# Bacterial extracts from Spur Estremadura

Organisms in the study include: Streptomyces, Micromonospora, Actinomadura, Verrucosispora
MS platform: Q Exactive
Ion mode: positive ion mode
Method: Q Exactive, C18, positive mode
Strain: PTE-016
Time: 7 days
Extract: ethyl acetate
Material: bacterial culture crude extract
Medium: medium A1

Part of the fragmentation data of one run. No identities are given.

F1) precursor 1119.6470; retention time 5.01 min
75.884 -> 6
246.280 -> 6
419.140 -> 7
493.263 -> 12
533.293 -> 9
551.304 -> 43
609.343 -> 42
667.383 -> 28
1094.073 -> 7
1119.651 -> 100

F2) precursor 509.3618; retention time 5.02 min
87.045 -> 4
147.081 -> 6
161.096 -> 53
175.112 -> 19
189.127 -> 12
203.143 -> 5
245.190 -> 7
344.259 -> 5
362.269 -> 100
392.279 -> 37
406.295 -> 13

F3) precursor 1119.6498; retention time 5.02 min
91.926 -> 7
106.983 -> 5
133.825 -> 6
199.905 -> 6
201.100 -> 6
271.149 -> 7
405.701 -> 6
437.099 -> 7
493.261 -> 14
533.288 -> 8
551.302 -> 44
609.347 -> 41
667.386 -> 18
1119.648 -> 100

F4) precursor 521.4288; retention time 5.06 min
87.045 -> 15
306.242 -> 6
332.258 -> 13
392.279 -> 100

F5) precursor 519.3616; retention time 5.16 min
161.096 -> 11
175.112 -> 7
234.129 -> 10
259.205 -> 4
274.161 -> 5
372.270 -> 100
519.363 -> 41

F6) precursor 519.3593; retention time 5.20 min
161.094 -> 10
175.112 -> 7
189.127 -> 5
203.143 -> 4
234.129 -> 12
259.205 -> 5
274.160 -> 5
358.256 -> 4
372.270 -> 100
519.364 -> 42

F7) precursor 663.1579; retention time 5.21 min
100.991 -> 5
119.002 -> 5
145.017 -> 15
163.028 -> 56
181.038 -> 9
249.007 -> 6
293.033 -> 19
311.043 -> 16
337.059 -> 5
381.085 -> 100

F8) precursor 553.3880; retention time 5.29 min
147.080 -> 5
149.023 -> 5
161.096 -> 31
175.112 -> 23
189.127 -> 8
203.143 -> 6
259.205 -> 4
364.247 -> 5
406.295 -> 100

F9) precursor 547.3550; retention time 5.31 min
147.080 -> 5
161.096 -> 10
175.112 -> 9
189.127 -> 7
234.129 -> 8
245.190 -> 8
358.255 -> 100
547.355 -> 17

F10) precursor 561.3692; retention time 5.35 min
161.096 -> 15
175.112 -> 9
234.129 -> 8
259.206 -> 4
274.161 -> 7
372.271 -> 100
414.261 -> 6
561.370 -> 21

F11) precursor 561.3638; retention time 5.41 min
147.080 -> 4
161.096 -> 14
175.112 -> 10
189.127 -> 7
234.129 -> 12
259.205 -> 6
274.161 -> 5
301.164 -> 5
372.258 -> 100
456.271 -> 15
561.370 -> 21

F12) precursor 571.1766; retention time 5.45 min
89.060 -> 1
129.052 -> 3
149.023 -> 4
149.083 -> 1
178.123 -> 15
179.118 -> 2
193.050 -> 2
194.141 -> 1
227.084 -> 2
228.071 -> 1
277.069 -> 3
335.111 -> 3
365.120 -> 28
369.134 -> 1
394.174 -> 1
424.248 -> 2
513.136 -> 6
571.179 -> 100

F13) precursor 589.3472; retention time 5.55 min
161.096 -> 6
175.112 -> 16
231.175 -> 4
318.242 -> 9
360.255 -> 4
400.246 -> 100
442.254 -> 38

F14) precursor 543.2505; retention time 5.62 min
407.166 -> 5
423.161 -> 8
425.177 -> 28
443.188 -> 100
461.197 -> 30
466.204 -> 5
479.209 -> 20
497.219 -> 25

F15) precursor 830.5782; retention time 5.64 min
235.148 -> 6
245.153 -> 9
253.158 -> 9
271.169 -> 21
297.185 -> 5
317.226 -> 14
335.236 -> 39
353.247 -> 100
371.258 -> 38
389.268 -> 55
424.305 -> 19

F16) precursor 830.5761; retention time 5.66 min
227.143 -> 4
235.148 -> 7
245.153 -> 10
253.159 -> 9
271.169 -> 21
317.226 -> 14
335.237 -> 42
353.247 -> 100
371.258 -> 40
389.268 -> 58
407.279 -> 5
424.305 -> 20

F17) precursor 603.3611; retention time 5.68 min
161.096 -> 5
175.112 -> 10
332.258 -> 7
374.268 -> 4
414.261 -> 100
456.272 -> 36

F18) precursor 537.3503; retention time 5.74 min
147.080 -> 13
161.096 -> 45
175.112 -> 28
189.127 -> 21
203.143 -> 5
245.190 -> 15
330.243 -> 25
348.253 -> 100
434.290 -> 28

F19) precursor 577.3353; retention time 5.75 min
87.045 -> 4
105.070 -> 4
133.101 -> 4
147.080 -> 14
161.096 -> 55
175.112 -> 30
189.127 -> 19
203.143 -> 5
245.190 -> 16
388.230 -> 18
434.290 -> 100

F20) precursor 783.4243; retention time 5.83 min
147.080 -> 5
161.096 -> 16
175.112 -> 9
189.127 -> 9
245.190 -> 5
357.259 -> 7
358.255 -> 100
783.422 -> 15

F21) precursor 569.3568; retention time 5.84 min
87.045 -> 11
147.081 -> 6
161.096 -> 23
167.070 -> 4
175.112 -> 17
189.127 -> 10
245.190 -> 6
332.257 -> 7
392.279 -> 100
404.258 -> 19
422.269 -> 5

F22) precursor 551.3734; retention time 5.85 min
87.045 -> 23
147.080 -> 8
161.096 -> 47
175.112 -> 23
189.127 -> 14
190.107 -> 4
193.050 -> 4
203.143 -> 6
245.189 -> 7
302.212 -> 27
344.258 -> 11
362.230 -> 16
362.269 -> 100
392.277 -> 7
434.290 -> 15
448.307 -> 7

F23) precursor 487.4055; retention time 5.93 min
147.080 -> 4
161.096 -> 12
175.112 -> 10
189.127 -> 8
245.190 -> 7
358.255 -> 100
487.407 -> 85

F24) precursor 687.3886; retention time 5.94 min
147.080 -> 13
161.096 -> 45
175.112 -> 32
189.127 -> 19
245.190 -> 11
392.279 -> 100
540.295 -> 35
687.398 -> 10

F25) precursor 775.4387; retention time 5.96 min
87.044 -> 4
147.080 -> 8
161.096 -> 27
175.112 -> 24
189.127 -> 11
245.190 -> 7
350.269 -> 100
374.269 -> 4
392.279 -> 10
670.359 -> 14

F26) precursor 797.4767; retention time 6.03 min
87.045 -> 5
147.080 -> 13
161.096 -> 44
175.112 -> 40
189.127 -> 17
245.190 -> 10
392.279 -> 100
650.389 -> 29

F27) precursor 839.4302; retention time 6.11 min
147.080 -> 7
161.096 -> 27
171.063 -> 18
175.112 -> 23
189.127 -> 12
245.190 -> 9
319.078 -> 33
332.258 -> 10
374.269 -> 21
414.261 -> 100
448.157 -> 66
563.260 -> 4
692.340 -> 42

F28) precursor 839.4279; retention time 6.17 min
147.080 -> 6
161.096 -> 18
171.062 -> 6
175.112 -> 16
189.127 -> 9
245.189 -> 6
319.079 -> 11
332.258 -> 7
374.269 -> 7
414.261 -> 100
434.290 -> 8
448.158 -> 19
650.398 -> 4
692.340 -> 25

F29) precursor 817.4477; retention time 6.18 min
87.044 -> 6
105.070 -> 4
147.080 -> 14
161.096 -> 43
175.112 -> 31
189.127 -> 17
245.190 -> 10
392.279 -> 100
670.358 -> 24

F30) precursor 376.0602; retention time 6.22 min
98.985 -> 100
130.159 -> 10
139.015 -> 5
174.992 -> 14
176.989 -> 24
252.997 -> 15
254.994 -> 6
331.002 -> 9

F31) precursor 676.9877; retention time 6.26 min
98.985 -> 20
139.015 -> 6
272.982 -> 20
274.979 -> 10
348.990 -> 100
350.987 -> 96

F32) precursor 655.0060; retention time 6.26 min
98.985 -> 100
174.992 -> 30
176.989 -> 6
251.000 -> 14
252.997 -> 7

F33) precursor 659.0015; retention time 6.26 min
98.985 -> 100
174.992 -> 19
176.989 -> 18
251.000 -> 4
252.997 -> 13
254.994 -> 4

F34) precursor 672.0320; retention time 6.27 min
98.984 -> 100
174.992 -> 41
176.989 -> 8
251.000 -> 23
252.997 -> 12
327.008 -> 18
329.005 -> 18

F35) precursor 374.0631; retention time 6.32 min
98.985 -> 100
174.992 -> 26
176.989 -> 13
251.000 -> 7
252.997 -> 14
329.005 -> 8

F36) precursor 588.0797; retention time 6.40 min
98.985 -> 14
139.015 -> 100
215.023 -> 21
217.020 -> 7
291.031 -> 7
293.028 -> 6
543.021 -> 4

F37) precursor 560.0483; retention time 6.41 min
98.984 -> 14
139.015 -> 100
215.023 -> 18
217.020 -> 6
291.031 -> 5
293.028 -> 5

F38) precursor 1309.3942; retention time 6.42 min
129.052 -> 27
149.023 -> 28
193.049 -> 20
277.069 -> 13
281.101 -> 4
347.110 -> 25
365.121 -> 100
513.135 -> 6
583.179 -> 18
601.189 -> 35
819.238 -> 6
837.247 -> 7
1309.395 -> 48

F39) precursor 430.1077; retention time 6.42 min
98.985 -> 100
135.057 -> 21
174.992 -> 51
251.000 -> 43
311.294 -> 9
385.049 -> 11

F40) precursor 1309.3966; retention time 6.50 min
89.060 -> 8
129.052 -> 33
149.023 -> 24
193.049 -> 20
241.822 -> 5
277.069 -> 14
347.110 -> 33
354.665 -> 6
365.120 -> 100
446.658 -> 6
583.174 -> 21
601.187 -> 34
819.241 -> 14
837.256 -> 7
1309.389 -> 57
